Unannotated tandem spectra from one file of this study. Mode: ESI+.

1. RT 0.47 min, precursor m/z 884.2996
| m/z | rel. int. |
|---|---|
| 415.254 | 71 |
| 415.760 | 63 |
| 447.825 | 60 |
| 499.722 | 70 |
| 503.309 | 70 |
| 855.518 | 89 |
| 872.559 | 100 |

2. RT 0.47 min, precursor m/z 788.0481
| m/z | rel. int. |
|---|---|
| 402.214 | 59 |
| 418.881 | 61 |
| 441.270 | 96 |
| 459.280 | 89 |
| 503.310 | 100 |

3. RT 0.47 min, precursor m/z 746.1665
| m/z | rel. int. |
|---|---|
| 550.729 | 100 |
| 654.129 | 17 |
| 655.296 | 19 |

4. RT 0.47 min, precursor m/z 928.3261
| m/z | rel. int. |
|---|---|
| 1370.872 | 100 |
| 1503.854 | 73 |
| 1737.261 | 89 |
| 1869.645 | 77 |
| 3102.146 | 97 |

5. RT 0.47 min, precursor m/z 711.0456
| m/z | rel. int. |
|---|---|
| 415.254 | 100 |
| 459.289 | 81 |

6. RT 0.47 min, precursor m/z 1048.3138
| m/z | rel. int. |
|---|---|
| 401.211 | 22 |
| 414.267 | 30 |
| 415.253 | 18 |
| 428.608 | 20 |
| 441.268 | 43 |
| 459.284 | 33 |
| 485.298 | 100 |
| 502.324 | 24 |
| 503.304 | 24 |
| 529.331 | 37 |
| 548.198 | 21 |
| 573.349 | 26 |
| 591.366 | 22 |
| 592.364 | 24 |
| 749.449 | 27 |
| 784.493 | 35 |
| 840.514 | 24 |
| 942.593 | 30 |
| 960.587 | 30 |
| 986.611 | 32 |
| 1031.619 | 33 |

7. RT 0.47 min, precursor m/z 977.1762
| m/z | rel. int. |
|---|---|
| 414.269 | 36 |
| 441.268 | 79 |
| 443.290 | 23 |
| 459.286 | 100 |
| 485.292 | 37 |
| 503.307 | 41 |
| 529.324 | 42 |
| 530.334 | 28 |
| 547.337 | 34 |
| 564.361 | 26 |
| 573.350 | 36 |
| 635.382 | 34 |
| 648.187 | 25 |
| 679.418 | 31 |
| 766.481 | 49 |
| 767.474 | 29 |
| 793.481 | 28 |
| 829.501 | 28 |
| 854.529 | 42 |
| 898.560 | 37 |
| 899.545 | 35 |
| 960.595 | 40 |

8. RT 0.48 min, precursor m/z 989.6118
| m/z | rel. int. |
|---|---|
| 414.270 | 76 |
| 415.257 | 92 |
| 441.272 | 86 |
| 459.279 | 64 |
| 485.298 | 100 |
| 503.313 | 83 |
| 573.345 | 78 |
| 591.362 | 91 |
| 634.406 | 79 |
| 654.746 | 66 |
| 661.409 | 67 |
| 705.421 | 71 |
| 722.457 | 82 |
| 855.534 | 100 |
| 898.557 | 71 |
| 907.605 | 73 |
| 916.568 | 73 |
| 942.599 | 94 |
| 944.580 | 78 |
| 960.594 | 71 |
| 987.614 | 93 |

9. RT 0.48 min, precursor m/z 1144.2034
| m/z | rel. int. |
|---|---|
| 414.269 | 60 |
| 415.257 | 75 |
| 431.969 | 52 |
| 441.271 | 100 |
| 520.804 | 76 |
| 616.396 | 70 |
| 621.421 | 64 |
| 721.512 | 58 |
| 722.446 | 71 |
| 784.479 | 71 |
| 861.652 | 64 |
| 865.273 | 68 |
| 916.558 | 84 |
| 1144.218 | 78 |

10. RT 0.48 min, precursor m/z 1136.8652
| m/z | rel. int. |
|---|---|
| 414.269 | 53 |
| 415.257 | 43 |
| 441.268 | 100 |
| 458.299 | 32 |
| 485.301 | 30 |
| 546.353 | 26 |
| 552.974 | 30 |
| 750.454 | 37 |
| 826.476 | 36 |
| 854.540 | 51 |
| 899.566 | 39 |
| 943.567 | 47 |
| 944.579 | 32 |
| 1030.636 | 42 |

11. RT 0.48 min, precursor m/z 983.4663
| m/z | rel. int. |
|---|---|
| 441.271 | 100 |
| 444.278 | 27 |
| 458.299 | 30 |
| 459.283 | 54 |
| 485.300 | 51 |
| 502.326 | 41 |
| 503.312 | 52 |
| 529.323 | 35 |
| 590.375 | 34 |
| 617.378 | 29 |
| 635.396 | 35 |
| 661.408 | 51 |
| 678.425 | 43 |
| 722.462 | 56 |
| 767.473 | 48 |
| 784.497 | 28 |
| 811.503 | 36 |
| 812.506 | 29 |
| 855.528 | 46 |
| 856.534 | 35 |
| 872.560 | 32 |
| 898.561 | 86 |
| 917.575 | 40 |
| 942.607 | 40 |
| 943.587 | 35 |
| 947.779 | 27 |
| 960.594 | 39 |
| 973.606 | 37 |

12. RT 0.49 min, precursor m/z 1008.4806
| m/z | rel. int. |
|---|---|
| 441.273 | 99 |
| 547.334 | 79 |
| 652.411 | 100 |
| 986.619 | 97 |
| 995.599 | 91 |

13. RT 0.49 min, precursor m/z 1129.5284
| m/z | rel. int. |
|---|---|
| 414.270 | 24 |
| 441.270 | 100 |
| 458.296 | 29 |
| 485.296 | 44 |
| 503.316 | 32 |
| 529.324 | 29 |
| 550.113 | 23 |
| 618.385 | 32 |
| 705.430 | 33 |
| 723.442 | 35 |
| 740.470 | 38 |
| 792.496 | 32 |
| 810.506 | 34 |
| 855.529 | 31 |
| 943.582 | 34 |
| 986.604 | 47 |
| 1004.627 | 34 |
| 1030.636 | 29 |
| 1031.628 | 49 |

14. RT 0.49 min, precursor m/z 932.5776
| m/z | rel. int. |
|---|---|
| 414.269 | 36 |
| 415.075 | 27 |
| 415.255 | 48 |
| 416.260 | 31 |
| 441.271 | 100 |
| 443.282 | 38 |
| 458.300 | 35 |
| 459.280 | 45 |
| 485.298 | 36 |
| 487.313 | 28 |
| 502.322 | 47 |
| 503.306 | 52 |
| 529.322 | 35 |
| 547.337 | 32 |
| 617.377 | 42 |
| 634.403 | 35 |
| 635.390 | 94 |
| 678.425 | 36 |
| 679.414 | 33 |
| 723.440 | 53 |
| 784.489 | 45 |
| 811.502 | 32 |
| 828.520 | 34 |
| 854.524 | 29 |
| 855.519 | 30 |
| 872.549 | 31 |
| 875.567 | 34 |
| 916.581 | 31 |

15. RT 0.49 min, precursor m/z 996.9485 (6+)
| m/z | rel. int. |
|---|---|
| 414.269 | 100 |
| 458.298 | 37 |
| 459.283 | 33 |
| 811.505 | 39 |
| 828.534 | 32 |
| 854.534 | 38 |
| 899.559 | 33 |
| 942.579 | 36 |
| 986.625 | 48 |
| 987.611 | 45 |
| 1066.659 | 35 |
| 1092.687 | 37 |
| 1094.284 | 36 |
| 1136.709 | 50 |
| 1180.737 | 40 |
| 1189.735 | 33 |
| 1207.741 | 95 |
| 1224.744 | 45 |
| 1252.734 | 36 |
| 1294.803 | 47 |
| 1364.735 | 34 |
| 1400.867 | 45 |
| 1471.873 | 35 |
| 1665.044 | 37 |
| 1929.139 | 37 |
| 2489.450 | 32 |
| 4051.835 | 41 |
| 4535.667 | 40 |

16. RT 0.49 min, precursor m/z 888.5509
| m/z | rel. int. |
|---|---|
| 414.268 | 100 |
| 415.257 | 65 |
| 441.271 | 50 |
| 443.953 | 30 |
| 459.282 | 61 |
| 485.298 | 32 |
| 503.311 | 48 |
| 547.331 | 34 |
| 564.367 | 36 |
| 591.372 | 37 |
| 599.387 | 28 |
| 635.390 | 32 |
| 661.408 | 33 |
| 662.414 | 37 |
| 696.443 | 52 |
| 723.448 | 44 |

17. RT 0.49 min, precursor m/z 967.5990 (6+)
| m/z | rel. int. |
|---|---|
| 397.242 | 100 |
| 399.254 | 24 |
| 414.273 | 30 |
| 459.284 | 36 |
| 558.426 | 27 |
| 573.355 | 29 |
| 686.401 | 29 |
| 766.481 | 38 |
| 942.576 | 34 |
| 986.623 | 33 |
| 1031.622 | 37 |
| 1074.663 | 32 |
| 1093.691 | 29 |
| 1135.437 | 30 |
| 1207.710 | 32 |
| 1428.898 | 34 |
| 1929.277 | 32 |

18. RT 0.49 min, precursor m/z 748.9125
| m/z | rel. int. |
|---|---|
| 415.258 | 98 |
| 441.272 | 89 |
| 635.387 | 100 |
| 741.873 | 60 |

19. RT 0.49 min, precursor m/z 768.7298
| m/z | rel. int. |
|---|---|
| 402.526 | 18 |
| 415.255 | 100 |
| 441.270 | 80 |
| 459.283 | 89 |
| 503.311 | 64 |
| 546.355 | 21 |
| 547.338 | 21 |
| 591.362 | 34 |
| 608.393 | 19 |
| 635.386 | 28 |
| 652.413 | 27 |
| 678.430 | 26 |
| 679.419 | 28 |
| 696.430 | 22 |
| 723.442 | 31 |
| 740.466 | 56 |

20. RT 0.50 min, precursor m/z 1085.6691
| m/z | rel. int. |
|---|---|
| 414.271 | 36 |
| 441.271 | 100 |
| 461.685 | 23 |
| 485.300 | 41 |
| 502.327 | 38 |
| 529.320 | 25 |
| 546.355 | 30 |
| 573.351 | 35 |
| 591.365 | 25 |
| 603.058 | 24 |
| 698.219 | 26 |
| 749.462 | 25 |
| 898.562 | 30 |
| 899.563 | 34 |
| 916.570 | 39 |
| 960.601 | 31 |
| 986.613 | 43 |
| 1030.651 | 49 |
| 1048.653 | 25 |

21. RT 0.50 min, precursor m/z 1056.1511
| m/z | rel. int. |
|---|---|
| 441.271 | 100 |
| 455.001 | 23 |
| 459.289 | 28 |
| 485.295 | 36 |
| 502.325 | 31 |
| 503.314 | 27 |
| 520.337 | 33 |
| 529.317 | 28 |
| 573.350 | 41 |
| 590.371 | 31 |
| 640.510 | 23 |
| 661.409 | 29 |
| 678.427 | 26 |
| 722.457 | 25 |
| 766.472 | 31 |
| 810.508 | 47 |
| 854.521 | 26 |
| 942.579 | 83 |
| 1004.621 | 30 |
| 1031.651 | 37 |

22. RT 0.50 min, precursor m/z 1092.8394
| m/z | rel. int. |
|---|---|
| 415.258 | 65 |
| 439.257 | 59 |
| 441.270 | 100 |
| 459.280 | 70 |
| 502.322 | 66 |
| 503.309 | 59 |
| 534.044 | 58 |
| 590.380 | 83 |
| 617.378 | 83 |
| 634.396 | 63 |
| 660.403 | 66 |
| 679.420 | 65 |
| 793.491 | 78 |
| 855.531 | 68 |
| 898.564 | 83 |
| 976.090 | 65 |
| 1075.665 | 98 |

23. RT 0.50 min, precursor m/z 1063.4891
| m/z | rel. int. |
|---|---|
| 414.276 | 24 |
| 415.260 | 33 |
| 441.270 | 35 |
| 458.298 | 32 |
| 459.283 | 32 |
| 483.286 | 36 |
| 485.298 | 56 |
| 529.323 | 34 |
| 546.346 | 31 |
| 573.347 | 35 |
| 590.375 | 30 |
| 591.368 | 46 |
| 608.384 | 35 |
| 634.398 | 43 |
| 678.428 | 36 |
| 722.450 | 28 |
| 854.544 | 49 |
| 855.530 | 28 |
| 899.559 | 100 |
| 916.580 | 49 |
| 942.604 | 44 |
| 943.578 | 35 |
| 986.605 | 45 |
| 1030.656 | 38 |
| 1031.635 | 29 |
| 1048.644 | 45 |

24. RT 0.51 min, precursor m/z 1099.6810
| m/z | rel. int. |
|---|---|
| 441.271 | 100 |
| 459.287 | 83 |
| 487.316 | 62 |
| 503.307 | 56 |
| 546.355 | 54 |
| 607.436 | 67 |
| 617.379 | 75 |
| 679.427 | 76 |
| 687.219 | 56 |
| 694.418 | 53 |
| 721.639 | 59 |
| 811.500 | 73 |
| 960.602 | 82 |

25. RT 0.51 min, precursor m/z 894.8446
| m/z | rel. int. |
|---|---|
| 414.271 | 77 |
| 415.255 | 75 |
| 441.269 | 96 |
| 459.282 | 100 |
| 485.296 | 54 |
| 503.311 | 55 |
| 529.319 | 71 |
| 547.337 | 78 |
| 585.318 | 43 |
| 590.375 | 65 |
| 591.367 | 58 |
| 617.375 | 61 |
| 619.386 | 49 |
| 657.604 | 51 |
| 679.430 | 49 |
| 745.212 | 58 |
| 754.940 | 43 |
| 828.514 | 75 |
| 870.529 | 73 |

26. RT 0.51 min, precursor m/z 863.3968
| m/z | rel. int. |
|---|---|
| 415.256 | 100 |
| 459.280 | 35 |
| 485.298 | 29 |
| 503.310 | 26 |
| 541.241 | 27 |
| 546.351 | 29 |
| 546.429 | 29 |
| 723.450 | 33 |
| 784.484 | 40 |
| 811.490 | 54 |

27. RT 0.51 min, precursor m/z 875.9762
| m/z | rel. int. |
|---|---|
| 415.255 | 67 |
| 441.270 | 76 |
| 459.281 | 89 |
| 503.311 | 98 |
| 536.805 | 55 |
| 546.351 | 50 |
| 575.359 | 52 |
| 590.379 | 100 |
| 591.366 | 69 |
| 634.406 | 56 |
| 652.410 | 58 |
| 811.505 | 62 |
| 821.024 | 58 |
| 855.517 | 92 |

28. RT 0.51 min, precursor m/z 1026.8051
| m/z | rel. int. |
|---|---|
| 415.256 | 77 |
| 441.270 | 51 |
| 443.290 | 55 |
| 461.302 | 49 |
| 485.299 | 100 |
| 503.313 | 71 |
| 529.323 | 85 |
| 547.344 | 70 |
| 573.351 | 60 |
| 590.373 | 65 |
| 635.384 | 72 |
| 661.404 | 53 |
| 678.426 | 67 |
| 705.431 | 56 |
| 766.475 | 71 |
| 854.537 | 70 |
| 872.530 | 61 |
| 899.540 | 61 |
| 942.582 | 81 |
| 987.613 | 87 |
| 1004.631 | 71 |

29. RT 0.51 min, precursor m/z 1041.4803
| m/z | rel. int. |
|---|---|
| 415.257 | 64 |
| 432.282 | 43 |
| 441.271 | 100 |
| 447.261 | 44 |
| 485.299 | 73 |
| 494.518 | 46 |
| 546.351 | 66 |
| 547.342 | 45 |
| 573.354 | 81 |
| 635.391 | 75 |
| 679.414 | 65 |
| 749.468 | 57 |
| 828.514 | 55 |
| 916.570 | 58 |
| 942.595 | 58 |
| 987.594 | 65 |
| 1004.633 | 83 |

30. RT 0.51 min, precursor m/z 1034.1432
| m/z | rel. int. |
|---|---|
| 414.269 | 53 |
| 441.271 | 100 |
| 458.296 | 54 |
| 459.284 | 71 |
| 485.295 | 74 |
| 487.304 | 54 |
| 502.320 | 61 |
| 503.313 | 61 |
| 529.327 | 59 |
| 573.348 | 55 |
| 634.408 | 58 |
| 635.390 | 57 |
| 678.423 | 60 |
| 695.665 | 57 |
| 766.491 | 61 |
| 767.485 | 54 |
| 784.500 | 70 |
| 854.546 | 66 |
| 898.562 | 54 |
| 899.555 | 67 |
| 942.581 | 90 |
| 943.587 | 90 |
| 960.602 | 59 |
| 986.614 | 69 |
| 987.616 | 84 |
| 1004.640 | 65 |
| 1030.647 | 72 |
| 1031.636 | 97 |

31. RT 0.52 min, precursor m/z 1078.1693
| m/z | rel. int. |
|---|---|
| 400.536 | 59 |
| 441.270 | 87 |
| 443.287 | 59 |
| 459.280 | 85 |
| 487.316 | 58 |
| 529.323 | 72 |
| 550.925 | 71 |
| 591.361 | 72 |
| 634.721 | 58 |
| 635.396 | 86 |
| 697.453 | 70 |
| 740.463 | 68 |
| 766.479 | 82 |
| 767.470 | 94 |
| 854.538 | 78 |
| 899.558 | 69 |
| 987.611 | 97 |
| 1004.626 | 98 |
| 1020.779 | 67 |
| 1030.621 | 100 |
| 1048.639 | 90 |
| 1074.673 | 78 |

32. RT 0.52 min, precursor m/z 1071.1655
| m/z | rel. int. |
|---|---|
| 413.543 | 42 |
| 441.271 | 100 |
| 478.581 | 49 |
| 502.323 | 49 |
| 503.317 | 47 |
| 541.919 | 45 |
| 720.771 | 56 |
| 784.483 | 56 |
| 878.739 | 53 |

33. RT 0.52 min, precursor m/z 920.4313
| m/z | rel. int. |
|---|---|
| 401.162 | 66 |
| 414.270 | 69 |
| 441.268 | 100 |
| 459.283 | 96 |
| 503.315 | 98 |
| 580.253 | 75 |
| 617.375 | 79 |
| 640.830 | 66 |
| 876.593 | 85 |

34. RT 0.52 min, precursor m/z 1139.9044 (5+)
| m/z | rel. int. |
|---|---|
| 481.762 | 52 |
| 520.328 | 66 |
| 541.062 | 52 |
| 593.189 | 59 |
| 713.944 | 58 |
| 952.683 | 68 |
| 1313.809 | 72 |
| 1315.803 | 82 |
| 1678.734 | 83 |
| 1790.983 | 80 |
| 3019.260 | 100 |
| 3571.144 | 89 |
| 4920.856 | 91 |

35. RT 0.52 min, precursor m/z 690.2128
| m/z | rel. int. |
|---|---|
| 415.254 | 100 |
| 480.431 | 51 |
| 540.998 | 75 |
| 679.411 | 70 |

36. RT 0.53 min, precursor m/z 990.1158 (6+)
| m/z | rel. int. |
|---|---|
| 415.255 | 100 |
| 441.274 | 86 |
| 678.425 | 76 |
| 776.948 | 66 |
| 811.502 | 68 |
| 943.584 | 79 |
| 1162.721 | 72 |
| 1224.752 | 92 |
| 1250.753 | 78 |
| 1390.995 | 80 |
| 1541.539 | 74 |
| 1620.977 | 91 |
| 1783.327 | 78 |
| 3704.265 | 87 |
| 4460.345 | 88 |

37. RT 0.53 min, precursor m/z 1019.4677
| m/z | rel. int. |
|---|---|
| 415.256 | 69 |
| 441.267 | 74 |
| 458.297 | 100 |
| 485.297 | 88 |
| 488.247 | 59 |
| 549.235 | 60 |
| 617.380 | 78 |
| 695.229 | 71 |
| 706.674 | 60 |
| 767.492 | 73 |
| 810.908 | 63 |

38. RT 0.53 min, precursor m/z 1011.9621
| m/z | rel. int. |
|---|---|
| 405.011 | 100 |
| 441.269 | 36 |
| 459.278 | 39 |
| 590.376 | 29 |
| 840.511 | 39 |

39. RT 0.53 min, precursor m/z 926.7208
| m/z | rel. int. |
|---|---|
| 441.268 | 100 |
| 503.314 | 92 |
| 538.846 | 65 |
| 571.433 | 67 |
| 772.368 | 70 |
| 916.578 | 80 |

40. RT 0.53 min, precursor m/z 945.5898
| m/z | rel. int. |
|---|---|
| 438.640 | 53 |
| 441.271 | 100 |
| 458.295 | 60 |
| 653.100 | 73 |
| 767.647 | 66 |
| 855.523 | 57 |
| 942.979 | 65 |

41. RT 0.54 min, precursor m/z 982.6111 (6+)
| m/z | rel. int. |
|---|---|
| 415.259 | 59 |
| 441.270 | 51 |
| 458.299 | 49 |
| 763.974 | 53 |
| 898.567 | 67 |
| 938.572 | 61 |
| 1269.757 | 63 |
| 1340.819 | 65 |
| 1890.012 | 67 |
| 3686.956 | 100 |

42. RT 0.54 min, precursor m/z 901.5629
| m/z | rel. int. |
|---|---|
| 415.255 | 72 |
| 443.394 | 77 |
| 487.309 | 76 |
| 548.858 | 85 |
| 624.870 | 82 |
| 654.714 | 85 |
| 749.166 | 100 |
| 810.510 | 100 |

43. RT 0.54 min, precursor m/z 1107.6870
| m/z | rel. int. |
|---|---|
| 502.326 | 100 |
| 583.166 | 83 |
| 589.632 | 80 |
| 1098.659 | 95 |

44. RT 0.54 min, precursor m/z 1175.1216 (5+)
| m/z | rel. int. |
|---|---|
| 767.748 | 62 |
| 1007.494 | 74 |
| 1777.204 | 67 |
| 2827.145 | 77 |
| 3037.289 | 88 |
| 3128.280 | 95 |
| 4857.920 | 89 |
| 5838.371 | 100 |

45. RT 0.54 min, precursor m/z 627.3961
| m/z | rel. int. |
|---|---|
| 459.281 | 100 |
| 552.488 | 88 |

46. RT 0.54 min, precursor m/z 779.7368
| m/z | rel. int. |
|---|---|
| 423.214 | 88 |
| 485.139 | 97 |
| 486.164 | 100 |
| 663.654 | 92 |

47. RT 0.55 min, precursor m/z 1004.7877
| m/z | rel. int. |
|---|---|
| 541.243 | 100 |
| 592.736 | 95 |

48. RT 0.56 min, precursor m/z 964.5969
| m/z | rel. int. |
|---|---|
| 499.486 | 78 |
| 654.396 | 91 |
| 756.404 | 100 |

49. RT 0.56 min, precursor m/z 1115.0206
| m/z | rel. int. |
|---|---|
| 424.346 | 75 |
| 441.444 | 81 |
| 446.966 | 100 |
| 543.699 | 82 |
| 631.866 | 80 |
| 1071.340 | 92 |

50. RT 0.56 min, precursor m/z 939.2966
| m/z | rel. int. |
|---|---|
| 541.705 | 88 |
| 933.283 | 100 |

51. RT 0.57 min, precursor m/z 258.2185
| m/z | rel. int. |
|---|---|
| 104.107 | 100 |
| 125.000 | 4 |
| 184.073 | 4 |

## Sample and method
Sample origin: Homo sapiens
Instrument: Thermo Q Exactive Orbitrap
Material: LNCaP AI cells
Method: positive polarity, reversed-phase C18
Strain: LNCaP AI
Extract: butanol-methanol (1:1)
Sample: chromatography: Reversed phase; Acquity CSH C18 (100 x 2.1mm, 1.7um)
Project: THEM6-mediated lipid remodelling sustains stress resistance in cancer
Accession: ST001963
